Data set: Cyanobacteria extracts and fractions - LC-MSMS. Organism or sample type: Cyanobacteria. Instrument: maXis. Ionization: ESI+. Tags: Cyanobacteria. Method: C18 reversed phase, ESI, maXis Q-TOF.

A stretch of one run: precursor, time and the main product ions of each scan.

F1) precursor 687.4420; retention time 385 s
133.063/29
168.082/16
334.167/13
380.301/15
485.107/19
626.445/19
684.460/14
684.509/17
685.499/20
687.442/1000

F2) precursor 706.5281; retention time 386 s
144.079/9
402.279/12
420.291/16
504.364/6
522.376/24
523.380/7
706.528/1000

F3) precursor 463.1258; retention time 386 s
207.015/224
223.047/598
224.048/139
225.027/892
226.028/190
281.039/365
284.997/142
299.050/1000
300.051/305
301.048/141

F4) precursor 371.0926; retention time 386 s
73.015/167
266.984/503
267.987/137
268.967/218
281.041/141
283.018/161
284.997/1000
285.996/262
286.994/174
299.052/396

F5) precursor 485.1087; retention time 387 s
158.945/6
184.054/5
223.048/9
224.050/5
225.029/8
227.025/14
251.024/6
300.046/7
301.052/15
485.109/1000

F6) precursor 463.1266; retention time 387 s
207.015/210
223.047/550
225.026/956
226.028/212
281.039/322
282.040/141
284.998/143
299.050/1000
300.051/302
301.049/163

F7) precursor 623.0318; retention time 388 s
331.945/95
393.965/173
413.971/108
415.966/123
455.983/145
475.990/164
477.985/317
540.004/777
558.015/264
623.031/1000

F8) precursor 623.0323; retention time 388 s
393.964/187
413.971/96
415.967/88
455.981/165
475.990/182
477.984/313
540.003/876
541.009/88
558.017/275
623.032/1000

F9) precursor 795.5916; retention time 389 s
116.044/46
380.308/29
402.293/187
403.296/70
461.371/71
462.374/26
792.619/84
793.578/85
793.626/68
795.592/1000

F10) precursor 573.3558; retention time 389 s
89.030/9
133.063/10
144.056/13
177.091/11
570.274/11
570.421/16
571.350/59
571.452/7
571.683/51
573.355/1000

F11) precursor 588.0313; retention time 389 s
133.060/29
459.317/15
544.001/22
544.675/11
585.404/10
585.458/11
586.028/52
586.357/49
586.444/21
588.031/1000

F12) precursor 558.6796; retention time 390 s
85.074/13
89.029/17
105.044/11
133.061/15
177.093/11
555.401/18
556.403/12
556.675/62
557.010/62
558.680/1000

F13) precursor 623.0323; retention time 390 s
331.944/108
393.963/183
413.971/142
455.982/155
475.990/203
477.986/333
540.004/831
541.006/109
558.015/289
623.032/1000

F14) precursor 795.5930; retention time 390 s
116.045/38
402.294/205
403.296/60
457.397/19
461.370/68
462.374/22
493.360/17
792.619/25
793.580/73
795.592/1000

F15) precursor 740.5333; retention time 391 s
277.166/10
402.294/15
446.340/19
721.557/18
722.522/63
723.527/50
737.483/37
738.476/39
738.982/41
740.534/1000

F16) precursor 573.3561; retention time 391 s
133.063/18
166.070/15
177.090/16
199.075/17
210.098/14
570.437/26
571.345/66
571.438/32
571.686/40
573.356/1000

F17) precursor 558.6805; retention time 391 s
133.062/26
144.054/15
177.093/14
395.307/15
555.432/16
556.430/35
556.677/63
556.900/13
557.008/98
558.680/1000

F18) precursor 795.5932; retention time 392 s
116.045/55
402.293/196
403.298/58
416.273/25
461.370/66
462.377/19
493.361/25
792.618/18
793.576/40
795.592/1000

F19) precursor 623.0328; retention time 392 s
393.964/145
413.971/105
415.966/106
455.984/140
475.989/158
477.986/305
540.004/738
541.006/91
558.015/263
623.032/1000

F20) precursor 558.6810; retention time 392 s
105.044/35
133.058/53
216.909/35
505.372/68
555.403/46
556.401/65
556.442/66
556.668/35
557.013/40
558.677/1000

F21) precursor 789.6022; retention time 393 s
116.045/97
380.309/434
381.315/86
402.298/164
439.383/106
440.384/37
461.367/57
786.573/165
787.590/606
789.600/1000

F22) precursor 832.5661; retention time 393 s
104.080/151
402.292/441
403.296/148
795.591/373
796.594/169
797.606/311
798.607/165
829.635/750
830.640/514
832.566/1000

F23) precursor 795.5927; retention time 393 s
116.045/58
402.293/198
403.298/71
416.273/27
434.285/22
461.370/56
493.360/25
777.582/21
793.575/48
795.592/1000

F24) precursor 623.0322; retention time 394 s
393.963/173
413.971/121
415.966/102
455.983/163
475.990/170
477.985/315
540.005/873
541.007/101
558.016/281
623.032/1000

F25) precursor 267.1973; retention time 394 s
119.061/607
131.061/401
143.062/510
145.078/697
155.063/704
157.079/587
168.073/276
169.080/1000
183.097/510
197.114/386

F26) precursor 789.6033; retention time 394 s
116.045/94
380.307/502
381.314/115
402.293/146
439.379/137
769.585/33
770.560/33
786.586/58
787.588/682
789.602/1000

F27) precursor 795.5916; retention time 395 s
116.044/68
402.293/181
403.298/66
457.395/19
461.369/69
493.361/22
777.581/20
792.615/23
793.577/111
795.592/1000

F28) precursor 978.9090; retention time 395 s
155.047/167
173.058/110
353.263/69
367.126/89
401.104/81
487.151/71
555.169/64
711.276/75
797.321/80
978.906/1000

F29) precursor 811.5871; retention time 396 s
116.046/65
353.253/55
402.293/231
403.294/158
461.372/71
750.506/62
772.582/63
808.560/216
809.572/759
811.587/1000

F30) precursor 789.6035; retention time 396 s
116.046/167
380.309/466
381.311/94
402.294/194
439.383/210
440.382/61
461.372/78
786.573/173
787.588/963
789.606/1000

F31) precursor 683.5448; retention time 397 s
353.257/1000
354.262/179
680.759/40
681.087/54

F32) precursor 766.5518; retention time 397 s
388.272/14
402.298/15
437.183/61
438.200/20
472.360/30
748.542/41
749.543/20
763.533/22
764.565/27
766.549/1000

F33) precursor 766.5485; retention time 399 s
140.083/66
168.080/49
226.933/42
355.171/36
378.297/49
708.489/38
748.542/58
763.574/81
764.573/76
766.552/1000

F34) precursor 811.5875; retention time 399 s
116.044/37
402.291/113
418.254/51
450.282/38
461.364/54
509.358/60
798.537/36
808.567/32
809.573/308
811.586/1000

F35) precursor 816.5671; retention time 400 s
424.270/8
512.325/10
522.371/12
758.501/35
759.503/12
798.554/41
799.557/24
813.600/33
814.604/17
816.567/1000

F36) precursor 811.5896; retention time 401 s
116.046/81
137.035/52
144.078/47
277.169/47
402.290/134
512.318/49
798.557/299
808.555/56
809.576/298
811.591/1000

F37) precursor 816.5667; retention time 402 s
512.319/5
522.375/14
758.504/10
759.510/7
798.555/60
799.559/29
800.559/6
813.599/14
814.601/10
816.567/1000

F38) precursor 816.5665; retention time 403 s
424.275/11
512.321/18
522.377/16
758.498/47
759.511/23
798.562/54
799.565/27
813.597/14
814.607/15
816.567/1000

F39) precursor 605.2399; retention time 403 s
200.936/62
253.138/31
262.908/69
474.245/31
499.210/31
561.252/43
602.437/168
603.217/57
603.447/104
605.240/1000

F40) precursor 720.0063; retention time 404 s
154.136/384
169.148/265
197.147/144
210.131/58
225.141/386
226.146/81
338.235/1000
339.236/244
465.339/292
466.342/57

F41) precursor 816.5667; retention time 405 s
104.079/134
756.490/35
758.501/236
759.514/67
798.562/61
813.383/34
813.549/33
813.614/47
814.616/34
816.568/1000

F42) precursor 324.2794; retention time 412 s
85.995/87
97.073/69
107.022/52
121.075/88
139.052/69
142.063/1000
143.066/127
220.863/55
251.187/79
324.278/532

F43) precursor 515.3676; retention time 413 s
210.999/15
283.251/35
445.305/17
513.355/94
515.367/1000

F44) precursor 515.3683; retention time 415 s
256.244/24
398.275/24
452.242/13
513.354/23
515.366/1000

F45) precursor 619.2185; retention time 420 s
331.945/126
393.964/209
413.970/142
415.966/125
455.981/187
474.238/104
475.991/175
477.984/358
540.004/1000
558.015/303

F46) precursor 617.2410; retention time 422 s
393.963/214
455.982/188
477.986/315
498.203/208
499.208/236
540.004/1000
543.201/660
544.202/245
558.016/310
617.239/890

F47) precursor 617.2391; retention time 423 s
393.963/230
475.989/253
477.986/302
498.201/263
499.208/202
540.004/1000
543.200/652
544.205/208
558.014/314
617.241/684

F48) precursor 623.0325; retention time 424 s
393.963/227
413.972/141
415.967/142
455.981/190
475.989/214
477.986/311
540.004/942
541.005/112
558.016/281
623.032/1000

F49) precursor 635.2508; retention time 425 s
499.210/326
500.216/297
501.221/109
504.248/156
546.227/125
548.240/1000
549.244/433
550.248/83
633.232/84
635.251/578

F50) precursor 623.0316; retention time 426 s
331.944/94
393.964/196
413.970/130
415.966/118
455.982/169
475.989/176
477.985/326
540.004/850
558.015/251
623.031/1000

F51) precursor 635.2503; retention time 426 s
498.202/206
499.210/315
500.215/444
504.250/185
546.225/504
547.226/224
548.240/1000
549.241/407
633.235/339
635.251/642

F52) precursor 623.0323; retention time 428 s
393.963/184
413.971/112
415.966/126
455.982/170
475.991/191
477.985/327
540.004/808
541.006/110
558.014/283
623.031/1000

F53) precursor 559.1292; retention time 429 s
223.049/6
225.044/6
301.046/5
357.059/9
559.129/1000

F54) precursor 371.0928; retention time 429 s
73.015/201
266.986/449
268.965/236
281.038/165
283.019/108
284.997/1000
285.997/205
286.995/125
299.050/314
355.060/103

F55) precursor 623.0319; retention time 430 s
331.945/93
393.964/166
413.972/114
455.984/135
475.990/172
477.986/277
540.004/800
541.008/108
558.016/271
623.032/1000

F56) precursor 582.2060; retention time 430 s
149.023/484
223.046/526
225.027/221
281.039/306
299.049/617
300.047/241
301.046/214
355.061/1000
356.062/313
371.092/221

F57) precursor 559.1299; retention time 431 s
223.047/20
224.048/11
225.039/19
286.995/13
299.051/12
300.050/11
301.048/20
356.062/12
357.060/33
559.130/1000

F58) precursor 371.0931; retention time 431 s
73.015/230
266.985/558
267.986/122
268.966/271
281.038/155
283.019/120
284.997/1000
285.998/217
286.995/144
299.050/408

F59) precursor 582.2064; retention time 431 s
149.022/273
223.047/471
225.027/337
281.036/261
284.999/319
299.049/914
300.052/320
355.062/1000
356.061/339
541.118/258

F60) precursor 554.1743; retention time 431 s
223.047/898
225.027/546
266.985/191
281.038/238
284.997/507
299.050/671
300.051/204
355.061/1000
356.061/361
357.059/205

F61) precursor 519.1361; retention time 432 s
147.041/177
149.022/361
167.035/305
225.026/128
281.039/436
299.050/1000
300.049/305
301.047/153
326.956/143
344.968/262

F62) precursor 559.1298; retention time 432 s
223.047/10
225.041/8
284.996/5
286.993/10
300.054/6
301.050/7
357.058/15
559.129/1000

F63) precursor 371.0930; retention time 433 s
73.016/172
167.035/82
266.985/465
268.965/235
281.039/102
283.017/109
284.997/1000
285.998/169
286.996/82
299.049/308

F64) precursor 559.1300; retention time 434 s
225.037/9
357.056/7
559.130/1000

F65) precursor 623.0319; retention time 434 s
393.964/141
413.970/89
415.968/94
455.982/142
475.990/165
477.985/298
540.004/771
541.007/93
558.015/238
623.032/1000

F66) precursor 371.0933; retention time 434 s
73.015/291
149.022/191
266.985/434
268.966/403
281.037/138
284.998/1000
285.998/308
286.995/165
299.049/503
355.065/140

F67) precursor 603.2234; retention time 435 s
472.222/126
473.224/82
484.186/103
499.208/1000
500.217/570
501.221/541
502.231/298
544.208/141
545.230/79
603.221/877

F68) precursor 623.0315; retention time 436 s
393.964/188
413.971/132
415.966/120
455.982/161
475.989/183
477.985/337
540.004/834
541.008/102
558.015/270
623.032/1000

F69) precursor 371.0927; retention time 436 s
73.015/349
266.985/511
268.966/141
281.038/184
283.018/117
284.997/1000
286.001/182
286.994/246
299.050/189
303.008/197

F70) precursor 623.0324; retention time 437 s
393.964/183
413.972/125
415.966/121
455.983/167
475.990/195
477.986/302
540.004/795
541.007/113
558.016/252
623.032/1000

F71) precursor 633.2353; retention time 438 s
497.193/76
498.202/1000
499.211/350
500.218/567
501.221/194
530.234/173
532.239/125
576.230/70
605.240/82
633.240/145

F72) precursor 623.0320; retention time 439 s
331.943/104
393.964/209
413.970/123
415.966/105
455.982/173
475.990/199
477.985/358
540.004/928
558.016/326
623.032/1000

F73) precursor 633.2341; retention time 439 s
497.191/122
498.201/1000
499.205/258
500.219/368
501.222/118
515.205/141
546.224/288
547.220/150
605.242/138
633.237/515

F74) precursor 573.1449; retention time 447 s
184.871/113
259.079/49
264.851/51
346.780/60
573.145/1000

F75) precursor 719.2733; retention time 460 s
184.870/155
346.780/104
531.202/153
541.185/308
542.195/351
576.216/132
588.267/172
632.262/1000
633.265/254
719.275/715

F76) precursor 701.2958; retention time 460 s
184.870/41
226.936/64
551.203/207
552.205/49
556.213/47
627.226/67
659.261/66
670.283/76
671.281/76
701.297/1000

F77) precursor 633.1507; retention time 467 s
223.048/8
286.990/6
301.053/8
355.066/9
356.060/9
357.060/26
358.069/6
498.205/9
499.204/7
633.150/1000

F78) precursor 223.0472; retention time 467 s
73.015/45
190.982/680
191.983/128
192.978/56
196.954/70
207.014/1000
208.016/164
208.994/973
209.996/213
210.991/66

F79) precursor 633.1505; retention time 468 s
223.047/17
225.041/12
284.997/12
286.995/13
299.051/14
355.060/20
356.061/21
357.059/44
358.060/12
633.150/1000

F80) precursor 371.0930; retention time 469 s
73.015/227
167.035/107
266.986/539
267.986/107
268.966/264
281.039/161
284.997/1000
285.997/267
286.995/164
299.050/400

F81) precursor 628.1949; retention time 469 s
223.047/479
225.027/198
281.038/144
284.997/336
299.051/396
355.061/1000
356.061/335
357.060/186
359.019/219
371.093/211

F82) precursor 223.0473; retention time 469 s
151.001/55
169.014/64
190.982/709
191.983/94
196.956/56
207.015/883
208.015/115
208.995/1000
209.995/143
210.991/78

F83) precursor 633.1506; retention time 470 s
223.047/25
225.042/16
284.998/20
299.050/21
301.048/19
355.061/25
356.061/26
357.059/54
358.060/16
633.150/1000

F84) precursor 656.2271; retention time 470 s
223.047/327
284.997/253
299.050/234
355.062/1000
356.061/302
357.058/197
359.020/225
371.092/303
467.098/171
541.118/133

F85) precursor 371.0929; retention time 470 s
73.016/269
149.023/128
266.985/530
268.966/328
281.038/157
283.019/147
284.998/1000
285.997/240
286.995/166
299.050/399

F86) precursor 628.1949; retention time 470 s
223.047/479
225.027/252
281.038/132
284.998/413
299.051/431
355.061/1000
356.062/343
357.059/184
359.021/229
371.092/161

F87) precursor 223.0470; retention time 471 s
151.002/89
169.015/83
190.982/734
191.983/75
192.979/63
207.015/651
208.015/120
208.994/1000
209.995/105
210.990/97

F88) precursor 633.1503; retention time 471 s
223.049/7
284.999/7
286.993/7
301.049/12
355.062/7
356.061/9
357.058/18
358.065/7
361.016/8
633.149/1000

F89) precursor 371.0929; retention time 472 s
73.016/179
184.869/197
266.985/361
267.983/194
268.965/166
281.038/212
284.999/1000
285.996/188
286.996/176
299.050/624

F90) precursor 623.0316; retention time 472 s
331.942/103
393.962/172
413.972/116
415.966/124
455.983/162
475.991/161
477.985/310
540.004/867
558.015/300
623.032/1000

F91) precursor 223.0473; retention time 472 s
151.002/138
155.953/66
169.019/96
190.982/731
191.984/92
207.014/938
208.016/111
208.993/1000
209.993/157
210.993/107

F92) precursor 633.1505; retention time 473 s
184.867/6
223.048/9
224.044/6
286.995/12
299.049/6
355.058/8
356.064/6
357.060/19
498.208/6
633.150/1000

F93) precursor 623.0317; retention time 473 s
393.964/170
413.970/120
415.967/106
455.982/145
475.989/156
477.985/318
540.004/904
541.006/93
558.016/276
623.031/1000

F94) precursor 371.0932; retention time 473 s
73.015/256
184.869/370
266.984/246
267.985/82
268.980/192
270.962/141
281.031/172
284.997/1000
285.996/209
299.050/306

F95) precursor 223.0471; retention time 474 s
85.916/114
91.026/102
169.014/184
177.934/103
190.983/801
191.982/171
207.013/636
208.015/134
208.995/1000
210.002/129

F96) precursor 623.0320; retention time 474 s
331.943/99
393.963/172
413.969/117
415.966/123
455.982/149
475.989/165
477.985/323
540.004/873
558.016/289
623.032/1000

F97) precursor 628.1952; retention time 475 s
223.048/571
225.027/256
284.997/538
299.049/389
355.061/1000
356.063/351
357.060/260
359.020/307
371.091/199
625.043/167

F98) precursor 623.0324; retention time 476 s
393.963/182
413.970/120
415.965/119
455.982/150
475.989/156
477.985/341
540.004/858
541.006/106
558.016/277
623.032/1000

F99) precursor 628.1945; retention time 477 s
184.870/219
223.047/564
225.024/216
281.038/216
284.999/313
299.050/380
355.061/1000
356.063/344
359.019/208
625.043/292

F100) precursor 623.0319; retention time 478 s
393.963/193
413.971/115
415.967/127
455.983/153
475.989/176
477.985/312
540.003/798
541.008/94
558.015/258
623.032/1000
